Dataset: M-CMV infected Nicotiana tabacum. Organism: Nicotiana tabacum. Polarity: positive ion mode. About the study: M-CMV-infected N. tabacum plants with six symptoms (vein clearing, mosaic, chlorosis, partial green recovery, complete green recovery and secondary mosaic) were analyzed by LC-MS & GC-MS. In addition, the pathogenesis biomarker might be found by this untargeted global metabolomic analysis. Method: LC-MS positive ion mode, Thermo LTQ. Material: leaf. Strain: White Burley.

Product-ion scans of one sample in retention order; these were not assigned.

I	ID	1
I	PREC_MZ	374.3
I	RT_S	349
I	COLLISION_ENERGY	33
# m/z|Rel. Int.
357.2|1000
339.4|529

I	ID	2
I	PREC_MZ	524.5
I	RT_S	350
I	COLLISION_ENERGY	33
# m/z|Rel. Int.
506.6|1000
184.0|285
507.6|152
211.1|57
493.5|43

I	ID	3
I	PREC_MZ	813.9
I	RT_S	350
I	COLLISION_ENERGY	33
# m/z|Rel. Int.
519.5|1000
535.4|613
520.5|222
536.5|129
703.7|49

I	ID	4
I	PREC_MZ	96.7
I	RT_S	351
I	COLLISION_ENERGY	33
# m/z|Rel. Int.
95.8|1000
97.0|175

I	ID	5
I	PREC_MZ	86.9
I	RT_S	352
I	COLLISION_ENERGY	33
# m/z|Rel. Int.
86.8|1000
69.0|2

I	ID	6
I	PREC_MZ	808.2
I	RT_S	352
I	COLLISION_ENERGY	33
# m/z|Rel. Int.
749.8|1000
495.5|668
625.6|277
553.6|274
496.5|195
749.2|180
523.6|162
609.6|148
628.8|134
522.5|132
525.6|121
628.1|120
747.6|110
535.6|105
521.5|103
551.7|98
610.7|98
497.6|88
789.0|87
707.7|85
554.5|75
524.5|67
747.0|61
526.7|59
723.8|59
536.5|54
603.9|49
335.4|49
552.6|48
693.6|48
549.6|46
774.8|42
537.6|42
627.1|41

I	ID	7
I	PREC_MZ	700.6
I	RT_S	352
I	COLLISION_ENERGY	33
# m/z|Rel. Int.
683.4|1000
429.3|875
357.4|462
681.3|312
430.4|199
682.5|130
269.1|69
375.3|66
339.5|64
411.5|58
358.6|49
641.4|45
601.8|44
501.3|43

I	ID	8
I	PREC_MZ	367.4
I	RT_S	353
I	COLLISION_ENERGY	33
# m/z|Rel. Int.
349.6|1000
331.6|673
279.1|276
348.7|266
320.2|244
335.0|219
299.0|169
321.1|163
209.2|158
350.5|118
310.3|108
253.2|105
336.6|100
332.5|93
316.4|89
226.2|80
317.3|76
135.1|75
303.4|72
268.5|71
291.4|70
242.1|70
259.3|69
163.2|68
191.3|66
227.0|63
275.3|57
324.3|53
307.6|52
329.8|52
159.1|49
280.1|49
272.9|47
229.4|45
351.7|45
283.4|44

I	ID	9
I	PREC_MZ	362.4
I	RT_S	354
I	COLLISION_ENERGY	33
# m/z|Rel. Int.
345.4|1000
344.7|600
226.8|276
311.5|109
331.2|52
313.5|51
333.3|45
305.4|44
229.3|41

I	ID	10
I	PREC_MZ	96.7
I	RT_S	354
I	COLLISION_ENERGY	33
# m/z|Rel. Int.
95.9|1000
96.9|147

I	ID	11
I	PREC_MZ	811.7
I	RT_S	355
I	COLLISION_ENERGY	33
# m/z|Rel. Int.
519.5|1000
533.4|822
520.6|192
534.5|152
315.2|51
750.7|42

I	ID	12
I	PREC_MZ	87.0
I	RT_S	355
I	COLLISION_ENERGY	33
# m/z|Rel. Int.
86.9|1000
86.1|121
